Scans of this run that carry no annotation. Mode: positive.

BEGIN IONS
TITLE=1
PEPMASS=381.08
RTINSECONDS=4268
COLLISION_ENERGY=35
165.094 20
167.011 10
191.916 26
252.250 29
253.048 28
279.123 88
308.031 97
319.145 74
331.186 91
339.862 73
345.230 44
351.067 53
362.307 42
363.392 88
371.798 100
END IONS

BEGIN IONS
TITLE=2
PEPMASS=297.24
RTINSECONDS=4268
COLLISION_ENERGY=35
112.049 2
148.940 2
151.134 2
168.976 3
177.186 2
203.229 5
213.098 3
223.079 3
237.287 3
239.184 3
243.043 5
251.296 8
255.244 2
256.018 3
279.172 100
280.004 4
283.896 2
288.121 4
END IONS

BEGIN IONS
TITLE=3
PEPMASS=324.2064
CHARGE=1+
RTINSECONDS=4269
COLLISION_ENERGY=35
212.173 2
268.169 100
306.305 1
END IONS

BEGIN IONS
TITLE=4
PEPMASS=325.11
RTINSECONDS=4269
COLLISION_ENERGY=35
126.921 2
173.058 8
180.993 4
184.051 7
189.205 4
213.071 10
268.243 98
269.183 93
271.132 15
279.040 4
280.987 4
288.993 50
297.044 4
307.196 100
END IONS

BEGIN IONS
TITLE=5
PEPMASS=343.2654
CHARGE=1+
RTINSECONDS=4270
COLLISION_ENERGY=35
153.059 1
171.191 1
222.839 2
240.231 2
259.240 2
269.250 2
271.107 1
283.111 1
294.240 1
307.126 5
325.210 100
END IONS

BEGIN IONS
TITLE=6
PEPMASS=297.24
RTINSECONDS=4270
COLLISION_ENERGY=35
135.005 1
153.067 2
177.031 2
189.004 2
191.155 1
196.858 3
199.142 2
207.194 2
221.132 2
225.000 2
233.192 2
237.156 2
239.250 6
243.150 4
251.121 1
255.937 2
261.143 4
279.165 100
END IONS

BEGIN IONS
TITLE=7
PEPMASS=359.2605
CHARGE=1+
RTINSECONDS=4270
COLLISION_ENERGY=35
122.997 2
153.075 3
169.007 5
186.934 3
221.046 2
242.117 4
251.108 27
264.947 9
279.013 4
298.293 5
309.889 13
318.051 10
323.392 10
328.050 2
332.303 3
336.675 2
341.230 100
342.244 5
END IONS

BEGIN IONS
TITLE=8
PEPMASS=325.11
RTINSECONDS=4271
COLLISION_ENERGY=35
126.891 2
144.993 1
162.918 2
212.125 3
212.829 2
223.180 1
253.136 1
258.729 4
268.176 72
269.181 100
270.825 3
279.252 2
281.237 2
283.100 2
288.981 18
297.139 1
307.199 19
308.329 2
END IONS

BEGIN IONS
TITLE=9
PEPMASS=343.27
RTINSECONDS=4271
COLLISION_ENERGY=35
240.245 2
247.186 2
253.298 1
265.130 1
294.244 2
301.933 1
307.187 4
324.693 9
325.361 100
END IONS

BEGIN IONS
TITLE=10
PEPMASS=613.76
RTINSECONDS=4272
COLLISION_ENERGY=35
203.941 35
277.003 6
287.938 10
292.908 36
353.221 18
431.133 8
479.315 52
488.884 8
494.854 7
507.267 16
527.156 15
547.725 17
559.164 12
576.939 27
579.983 43
580.610 27
595.097 100
598.971 8
END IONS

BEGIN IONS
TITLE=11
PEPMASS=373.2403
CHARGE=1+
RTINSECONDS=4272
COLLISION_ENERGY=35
185.085 39
231.147 9
251.299 30
253.188 9
278.109 14
283.211 44
315.312 24
325.349 16
337.047 20
341.878 7
355.305 100
END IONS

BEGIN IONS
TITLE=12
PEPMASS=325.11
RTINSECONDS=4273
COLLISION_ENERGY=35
186.923 1
212.071 5
213.185 2
237.053 1
252.840 3
267.107 2
268.147 100
269.213 69
271.019 5
288.156 3
288.995 21
307.179 15
END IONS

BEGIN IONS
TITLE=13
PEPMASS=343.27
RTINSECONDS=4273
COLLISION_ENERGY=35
247.312 1
307.202 4
325.300 100
END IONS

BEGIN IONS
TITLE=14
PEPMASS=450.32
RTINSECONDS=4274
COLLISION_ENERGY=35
141.085 2
157.049 1
223.115 4
247.313 2
275.102 2
282.153 3
321.385 3
353.202 1
357.415 2
380.731 1
389.730 2
414.281 100
415.255 9
426.896 8
432.194 80
432.832 10
END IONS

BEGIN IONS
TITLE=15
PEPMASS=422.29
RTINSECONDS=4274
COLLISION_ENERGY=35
154.972 7
161.178 10
185.220 10
195.051 13
221.189 13
275.286 10
279.165 9
297.210 25
301.282 10
311.322 25
319.103 9
337.416 100
355.351 7
378.315 15
384.894 11
386.899 11
391.327 7
404.313 42
END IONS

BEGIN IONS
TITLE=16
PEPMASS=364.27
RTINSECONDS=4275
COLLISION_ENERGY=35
105.058 14
107.058 6
108.944 7
120.903 11
122.995 16
154.867 10
172.902 11
181.015 8
181.962 11
183.079 7
252.952 11
273.982 11
305.138 100
322.402 7
323.256 11
346.171 74
347.142 86
355.826 8
END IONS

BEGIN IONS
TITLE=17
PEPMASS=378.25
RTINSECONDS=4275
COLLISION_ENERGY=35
123.026 12
138.874 20
150.977 10
162.811 12
167.098 20
183.130 17
185.203 9
223.274 8
259.263 9
265.308 14
273.067 12
290.352 8
303.266 11
324.764 9
329.163 25
343.253 13
347.977 26
360.792 100
END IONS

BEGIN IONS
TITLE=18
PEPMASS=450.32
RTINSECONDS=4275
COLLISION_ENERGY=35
150.949 3
156.844 3
169.141 2
221.135 5
232.152 6
267.150 4
283.199 7
339.312 6
352.171 4
361.360 4
369.292 2
387.107 3
401.441 5
403.755 11
414.290 99
416.014 5
432.197 100
433.047 2
END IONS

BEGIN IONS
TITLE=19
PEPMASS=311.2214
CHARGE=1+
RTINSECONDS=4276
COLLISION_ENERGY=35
135.136 1
140.825 1
144.994 3
175.208 2
184.925 3
186.952 2
188.188 1
194.924 2
210.912 2
221.203 3
223.238 2
225.174 3
237.279 2
250.075 3
252.993 3
275.185 14
283.346 2
293.254 100
END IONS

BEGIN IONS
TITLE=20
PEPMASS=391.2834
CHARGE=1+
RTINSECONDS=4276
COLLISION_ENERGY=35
127.125 20
148.896 82
150.136 36
163.085 16
166.884 71
167.848 39
189.006 28
206.976 40
212.993 19
260.938 36
280.218 46
337.139 22
343.170 100
356.232 29
356.963 39
361.209 17
374.376 49
375.135 17
END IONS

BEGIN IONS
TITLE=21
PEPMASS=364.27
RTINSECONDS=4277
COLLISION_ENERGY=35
108.955 5
115.074 6
135.096 13
149.048 6
150.964 4
175.150 10
203.083 13
220.074 5
258.246 4
295.265 8
305.084 100
315.154 7
324.275 14
328.300 15
328.962 4
346.169 49
347.199 72
355.306 14
END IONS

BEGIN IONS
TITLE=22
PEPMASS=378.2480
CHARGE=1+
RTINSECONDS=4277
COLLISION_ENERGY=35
112.969 12
125.049 10
126.861 14
144.952 12
153.096 18
197.014 8
207.235 20
227.203 8
254.873 9
293.139 16
309.088 12
322.240 9
328.713 9
329.344 13
335.310 19
342.793 29
360.174 100
360.930 40
END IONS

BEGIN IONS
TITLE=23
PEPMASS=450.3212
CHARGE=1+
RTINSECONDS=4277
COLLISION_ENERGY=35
155.177 2
165.009 2
197.083 1
217.037 1
295.354 1
310.378 1
347.420 2
357.233 11
377.661 1
382.800 1
392.363 2
396.280 3
401.053 4
406.289 2
414.379 70
416.353 2
431.655 11
432.304 100
END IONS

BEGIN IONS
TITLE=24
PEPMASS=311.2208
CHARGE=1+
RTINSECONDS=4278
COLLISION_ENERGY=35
132.991 3
152.994 1
181.174 1
187.986 2
210.964 2
275.316 4
293.247 100
END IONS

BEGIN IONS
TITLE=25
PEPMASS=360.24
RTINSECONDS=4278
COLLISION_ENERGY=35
151.070 20
192.908 17
195.187 15
221.221 19
233.244 15
235.227 23
241.128 23
249.187 19
253.118 15
265.280 30
267.319 17
275.222 45
286.173 15
293.265 23
311.191 23
329.169 40
342.261 100
343.111 31
END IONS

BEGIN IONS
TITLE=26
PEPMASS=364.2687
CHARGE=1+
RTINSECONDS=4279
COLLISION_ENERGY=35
105.109 8
120.965 20
133.081 23
135.014 19
152.974 12
177.229 8
181.212 11
192.986 8
248.164 17
279.317 14
280.189 27
287.042 14
305.044 100
309.116 14
311.977 14
323.119 14
329.301 11
345.932 34
END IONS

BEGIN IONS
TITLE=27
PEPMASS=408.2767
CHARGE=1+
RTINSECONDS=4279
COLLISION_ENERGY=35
125.004 15
265.094 42
269.285 43
304.356 42
337.197 80
341.264 100
359.406 66
391.362 36
END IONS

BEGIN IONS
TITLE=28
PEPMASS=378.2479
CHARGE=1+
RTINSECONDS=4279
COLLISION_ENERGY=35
118.942 8
133.072 8
141.178 7
145.159 10
147.028 11
165.114 8
170.899 7
209.040 15
261.951 14
272.282 11
289.343 14
290.961 7
315.175 10
328.893 8
342.241 11
343.060 41
360.173 100
361.143 73
END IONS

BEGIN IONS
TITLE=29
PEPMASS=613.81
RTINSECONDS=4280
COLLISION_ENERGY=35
306.310 31
345.263 16
352.241 17
353.068 31
357.894 17
395.212 18
433.269 46
443.229 68
468.992 39
481.763 15
513.568 23
516.335 48
595.489 53
596.185 67
597.119 73
604.193 100
END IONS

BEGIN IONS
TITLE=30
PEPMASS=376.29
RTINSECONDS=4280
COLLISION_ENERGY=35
150.943 12
187.087 13
211.142 14
217.108 9
281.015 21
294.865 7
299.156 9
308.689 22
311.337 30
313.184 77
316.381 29
327.098 62
330.840 10
331.856 11
341.137 71
345.125 9
358.683 100
359.433 32
END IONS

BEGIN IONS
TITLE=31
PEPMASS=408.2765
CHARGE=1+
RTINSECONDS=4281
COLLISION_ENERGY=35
142.854 9
156.837 24
162.995 16
189.056 67
197.216 31
221.133 40
235.039 12
248.808 100
261.243 24
263.298 44
264.899 25
288.119 24
306.863 22
318.133 74
331.277 70
371.138 20
390.388 53
391.019 46
END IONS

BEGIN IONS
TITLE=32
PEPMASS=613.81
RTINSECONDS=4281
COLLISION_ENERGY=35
305.298 36
357.342 83
511.808 100
569.416 20
577.253 63
END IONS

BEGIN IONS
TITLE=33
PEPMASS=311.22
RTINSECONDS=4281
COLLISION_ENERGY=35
138.995 3
140.919 1
143.080 1
175.179 1
184.892 2
197.036 3
204.888 2
211.020 2
222.928 3
225.134 2
238.975 3
241.162 1
253.259 7
266.858 2
275.332 8
283.103 2
293.172 100
293.797 5
END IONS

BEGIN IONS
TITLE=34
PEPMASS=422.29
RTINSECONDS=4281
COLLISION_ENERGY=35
131.136 22
161.132 32
163.211 27
255.148 30
265.239 19
279.235 43
283.190 30
297.210 53
311.271 65
326.008 22
337.249 76
355.185 84
359.071 21
369.326 35
372.890 24
386.755 46
404.237 100
405.317 34
END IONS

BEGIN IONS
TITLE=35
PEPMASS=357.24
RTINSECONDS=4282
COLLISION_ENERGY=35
161.121 2
185.237 2
187.103 1
213.187 2
227.072 3
250.900 2
255.294 2
269.299 2
272.850 2
283.169 2
284.973 1
308.253 2
316.110 2
321.069 4
337.398 3
339.319 100
340.377 3
348.925 6
END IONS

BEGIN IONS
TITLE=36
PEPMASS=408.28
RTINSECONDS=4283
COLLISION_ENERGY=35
162.911 13
182.169 12
191.065 18
210.961 33
227.248 21
233.141 5
267.087 20
323.326 15
355.122 32
359.374 31
366.796 18
371.876 17
372.816 9
377.295 4
386.965 14
390.348 100
391.031 11
395.439 17
END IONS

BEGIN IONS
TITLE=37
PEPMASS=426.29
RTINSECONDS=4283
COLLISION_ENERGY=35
155.094 5
157.059 4
214.785 7
246.919 5
254.984 13
286.049 8
289.931 3
329.291 7
331.157 4
337.740 18
346.114 3
354.983 7
373.211 7
376.103 15
383.187 4
394.392 7
408.115 100
411.208 4
END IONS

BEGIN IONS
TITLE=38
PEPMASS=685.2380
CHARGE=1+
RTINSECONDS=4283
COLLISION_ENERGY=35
437.062 41
451.387 31
581.295 37
624.484 10
639.230 24
651.391 23
657.052 16
661.517 100
667.321 13
END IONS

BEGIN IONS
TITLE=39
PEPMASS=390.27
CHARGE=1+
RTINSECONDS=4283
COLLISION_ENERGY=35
111.096 2
122.088 2
165.103 4
179.109 5
193.174 2
241.898 2
259.079 2
301.251 3
340.718 4
341.389 100
344.271 7
345.359 4
353.263 2
354.261 2
355.186 48
359.110 36
372.230 4
373.105 23
END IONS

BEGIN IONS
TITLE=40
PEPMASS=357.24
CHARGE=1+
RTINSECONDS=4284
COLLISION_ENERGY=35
133.176 4
137.017 1
147.165 1
169.181 2
173.116 2
204.993 2
237.253 2
241.155 4
245.229 5
263.315 4
274.269 4
283.291 3
307.245 2
316.165 2
320.828 5
324.916 2
339.304 100
END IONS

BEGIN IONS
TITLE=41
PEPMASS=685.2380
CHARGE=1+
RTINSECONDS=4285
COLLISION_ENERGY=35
368.169 100
505.571 19
567.222 32
630.990 19
END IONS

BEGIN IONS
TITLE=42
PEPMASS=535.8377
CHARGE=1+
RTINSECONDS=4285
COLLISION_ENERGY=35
355.406 16
389.108 20
413.830 20
419.479 9
456.179 13
467.777 18
477.331 89
486.371 20
489.873 33
500.029 25
506.890 27
517.895 100
END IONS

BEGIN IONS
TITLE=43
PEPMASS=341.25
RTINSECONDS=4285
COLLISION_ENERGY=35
121.019 2
135.133 3
151.122 2
156.887 2
161.040 2
175.015 1
187.001 2
197.001 1
217.126 3
227.141 1
231.116 4
239.182 2
247.200 3
299.211 2
300.097 1
304.238 2
304.989 1
323.234 100
END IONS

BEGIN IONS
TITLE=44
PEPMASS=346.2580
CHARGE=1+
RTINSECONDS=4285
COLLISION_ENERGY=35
166.974 54
169.048 19
185.088 14
225.285 38
227.072 44
235.153 8
237.202 100
239.191 8
241.171 23
245.935 17
251.018 67
253.299 31
279.173 28
297.312 18
304.854 33
310.369 10
317.170 58
327.951 76
END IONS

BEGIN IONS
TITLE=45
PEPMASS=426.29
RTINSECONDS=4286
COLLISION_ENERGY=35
149.009 21
179.865 9
210.114 6
210.903 14
221.205 8
250.254 28
339.791 6
352.856 6
362.024 6
380.199 100
385.233 22
388.923 21
408.063 10
409.160 7
END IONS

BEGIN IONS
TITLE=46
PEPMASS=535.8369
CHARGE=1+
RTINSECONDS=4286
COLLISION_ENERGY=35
213.259 39
265.061 48
281.327 100
361.310 26
371.103 24
392.213 19
394.676 40
405.325 59
471.114 23
477.452 34
486.026 26
499.170 41
499.970 36
508.418 28
517.816 80
519.000 69
END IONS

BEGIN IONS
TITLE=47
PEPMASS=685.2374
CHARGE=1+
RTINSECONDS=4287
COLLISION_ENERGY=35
325.283 19
327.368 51
342.898 95
344.209 18
465.199 66
504.098 10
551.983 30
565.650 14
568.042 37
585.460 18
588.349 100
608.693 19
632.840 29
647.166 22
666.032 16
667.478 79
670.749 89
END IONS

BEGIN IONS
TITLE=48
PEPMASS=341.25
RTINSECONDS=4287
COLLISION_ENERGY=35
143.062 1
187.193 1
188.954 1
199.172 2
210.852 3
217.169 3
222.910 1
245.242 1
246.913 1
267.095 2
271.323 2
295.330 4
305.288 8
323.372 100
324.938 1
END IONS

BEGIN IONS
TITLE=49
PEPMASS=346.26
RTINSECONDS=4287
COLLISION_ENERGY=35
140.978 13
164.928 20
183.133 47
189.124 19
191.087 18
197.129 36
198.973 25
201.234 41
221.251 19
234.963 11
238.934 22
257.018 14
275.142 65
310.334 31
315.023 12
318.953 16
328.247 100
328.991 35
END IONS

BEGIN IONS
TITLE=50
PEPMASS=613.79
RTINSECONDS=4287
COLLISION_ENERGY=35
253.285 35
282.807 14
349.364 52
354.859 44
361.329 28
364.369 14
365.321 48
427.885 16
435.011 21
438.939 17
546.247 30
549.289 31
595.853 95
596.626 100
597.396 39
END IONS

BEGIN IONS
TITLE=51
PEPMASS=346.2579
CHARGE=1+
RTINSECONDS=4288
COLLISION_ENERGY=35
185.080 11
188.790 13
204.953 10
207.060 13
220.852 12
235.287 23
237.182 19
249.074 18
258.272 10
267.320 17
275.262 100
277.260 15
293.306 53
310.361 39
316.886 10
327.924 66
328.869 52
337.332 13
END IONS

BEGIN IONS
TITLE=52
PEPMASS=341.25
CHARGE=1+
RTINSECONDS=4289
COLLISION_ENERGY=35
129.010 1
146.933 2
173.042 2
176.226 3
186.955 3
188.967 5
205.103 2
227.129 1
231.102 2
245.207 4
257.317 1
259.203 3
271.050 2
292.160 4
299.989 2
305.262 1
323.273 100
END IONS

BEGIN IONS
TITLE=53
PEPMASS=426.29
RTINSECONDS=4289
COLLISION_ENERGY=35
173.080 13
174.938 84
197.163 21
260.871 60
384.951 48
386.000 39
389.421 57
390.464 17
395.675 30
398.411 67
408.280 77
409.401 100
END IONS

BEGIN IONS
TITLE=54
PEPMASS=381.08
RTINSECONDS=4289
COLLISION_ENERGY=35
98.984 5
155.037 8
161.128 10
180.972 4
201.092 5
208.965 4
292.904 10
322.903 9
339.391 22
340.209 8
348.727 9
350.100 13
363.282 100
END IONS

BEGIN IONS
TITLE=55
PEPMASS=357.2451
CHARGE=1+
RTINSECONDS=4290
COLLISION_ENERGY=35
142.935 2
144.878 2
210.794 3
245.044 3
251.282 20
261.264 3
265.261 12
276.222 12
285.343 2
299.356 2
310.109 3
313.256 3
323.291 13
328.198 9
330.865 5
341.249 100
342.050 4
345.320 2
END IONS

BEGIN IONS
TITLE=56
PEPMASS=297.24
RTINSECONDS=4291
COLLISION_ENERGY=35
96.990 1
153.038 2
169.101 1
173.189 1
182.886 3
196.997 2
211.193 2
213.163 1
219.213 1
237.280 2
239.148 6
243.122 2
251.252 2
252.930 2
255.215 2
261.177 7
279.213 100
END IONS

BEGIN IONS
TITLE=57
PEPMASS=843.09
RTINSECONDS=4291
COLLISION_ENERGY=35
546.692 40
649.555 31
733.038 26
788.554 24
816.830 100
824.669 14
END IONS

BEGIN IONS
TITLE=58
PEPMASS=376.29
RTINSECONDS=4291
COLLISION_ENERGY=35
156.953 18
178.900 14
185.099 15
186.818 13
202.173 13
211.041 15
226.950 11
255.272 24
287.358 9
308.361 11
320.223 20
326.979 20
341.071 61
344.978 25
346.711 20
355.295 26
358.291 100
359.285 45
END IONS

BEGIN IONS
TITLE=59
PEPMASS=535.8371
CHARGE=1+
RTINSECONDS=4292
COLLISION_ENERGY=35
172.917 9
249.304 19
261.008 9
323.182 8
364.921 23
381.812 8
388.016 17
427.403 31
433.426 15
437.503 7
442.117 12
461.532 10
475.345 7
489.429 6
492.954 27
507.517 57
517.257 100
518.600 59
END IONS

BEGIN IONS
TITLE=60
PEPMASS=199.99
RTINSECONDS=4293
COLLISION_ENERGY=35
110.961 3
122.085 1
126.024 2
158.923 100
181.809 2
END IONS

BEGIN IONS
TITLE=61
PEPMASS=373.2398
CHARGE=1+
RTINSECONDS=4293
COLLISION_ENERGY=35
210.886 7
215.109 5
237.110 2
249.169 6
265.241 3
270.971 3
279.105 18
281.192 10
295.271 4
298.300 2
299.743 3
327.125 4
328.037 3
337.172 10
342.182 7
355.304 100
356.323 9
363.771 5
END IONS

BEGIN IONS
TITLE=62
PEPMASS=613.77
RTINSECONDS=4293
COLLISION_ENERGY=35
269.261 11
339.404 15
353.433 14
392.483 13
492.378 12
537.499 27
552.917 29
554.335 9
565.794 19
571.543 34
578.368 10
579.912 17
595.572 100
596.681 18
END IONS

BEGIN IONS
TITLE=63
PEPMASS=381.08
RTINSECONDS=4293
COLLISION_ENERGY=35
214.240 6
223.043 12
247.294 5
279.150 5
291.230 21
304.212 8
319.262 8
323.273 6
331.110 5
335.134 18
337.292 10
340.185 10
345.211 11
352.330 5
357.947 7
362.189 30
363.216 100
372.371 11
END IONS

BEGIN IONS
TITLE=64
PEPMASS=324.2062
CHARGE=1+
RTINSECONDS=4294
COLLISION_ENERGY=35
212.033 3
268.182 100
END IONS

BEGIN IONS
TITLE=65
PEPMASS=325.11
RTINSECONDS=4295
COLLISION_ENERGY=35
126.962 1
157.122 1
162.963 1
211.952 2
213.081 2
247.121 2
251.033 1
252.966 1
268.146 100
269.151 62
271.063 6
288.766 15
307.116 17
308.215 2
311.335 1
END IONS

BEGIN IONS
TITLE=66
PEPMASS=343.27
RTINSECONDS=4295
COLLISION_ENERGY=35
247.126 1
287.209 1
294.227 2
301.894 2
307.186 5
325.336 100
END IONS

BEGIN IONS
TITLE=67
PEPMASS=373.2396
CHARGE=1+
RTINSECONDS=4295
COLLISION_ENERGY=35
173.186 5
203.257 4
239.258 11
255.095 14
261.214 7
265.237 6
278.141 4
279.233 9
310.687 5
318.756 8
323.098 7
327.150 18
337.171 11
338.285 8
349.936 10
354.805 24
355.411 100
356.411 4
END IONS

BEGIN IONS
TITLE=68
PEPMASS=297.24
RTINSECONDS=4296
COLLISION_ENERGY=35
109.053 2
140.984 1
179.032 2
181.137 3
196.914 4
201.074 3
211.200 1
237.142 3
239.189 4
251.293 2
253.284 4
255.996 3
261.012 4
279.216 100
END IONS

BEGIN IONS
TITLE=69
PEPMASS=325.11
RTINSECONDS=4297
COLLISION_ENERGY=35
163.034 2
211.176 1
212.153 3
223.112 1
236.996 1
252.818 1
268.140 100
269.235 69
271.147 3
288.736 16
307.200 13
END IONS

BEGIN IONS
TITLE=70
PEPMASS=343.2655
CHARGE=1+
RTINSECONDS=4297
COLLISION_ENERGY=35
100.918 1
229.143 4
242.968 1
260.837 3
302.014 2
325.288 100
334.391 3
END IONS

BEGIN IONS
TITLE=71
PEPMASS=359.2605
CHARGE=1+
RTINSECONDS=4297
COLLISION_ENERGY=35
121.071 2
161.210 4
163.198 2
172.886 2
183.152 2
186.970 2
210.763 1
245.025 1
247.112 4
251.218 19
265.183 7
278.349 1
300.121 1
309.816 3
311.093 3
328.038 2
341.219 100
342.240 4
END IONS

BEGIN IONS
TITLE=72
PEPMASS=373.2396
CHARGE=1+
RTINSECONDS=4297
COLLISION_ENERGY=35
183.135 4
189.043 4
203.063 9
229.137 4
261.228 3
265.285 5
276.738 6
279.167 17
281.295 12
283.140 5
293.322 4
321.297 4
328.070 9
337.315 26
345.281 4
355.199 100
355.812 7
363.790 5
END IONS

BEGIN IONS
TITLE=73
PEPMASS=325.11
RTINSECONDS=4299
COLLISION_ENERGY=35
196.887 2
212.244 4
213.046 3
226.946 2
239.077 2
243.058 2
251.273 1
253.193 3
258.966 2
268.131 100
269.165 72
270.812 4
279.178 2
281.064 1
288.252 6
289.085 16
307.096 24
308.117 2
END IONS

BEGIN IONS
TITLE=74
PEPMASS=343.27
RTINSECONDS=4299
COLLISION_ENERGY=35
279.971 1
294.294 2
307.350 5
325.283 100
END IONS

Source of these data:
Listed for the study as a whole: food metagenome, blank sample
MS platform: LTQ-FT (Thermo Fisher Scientific)
Run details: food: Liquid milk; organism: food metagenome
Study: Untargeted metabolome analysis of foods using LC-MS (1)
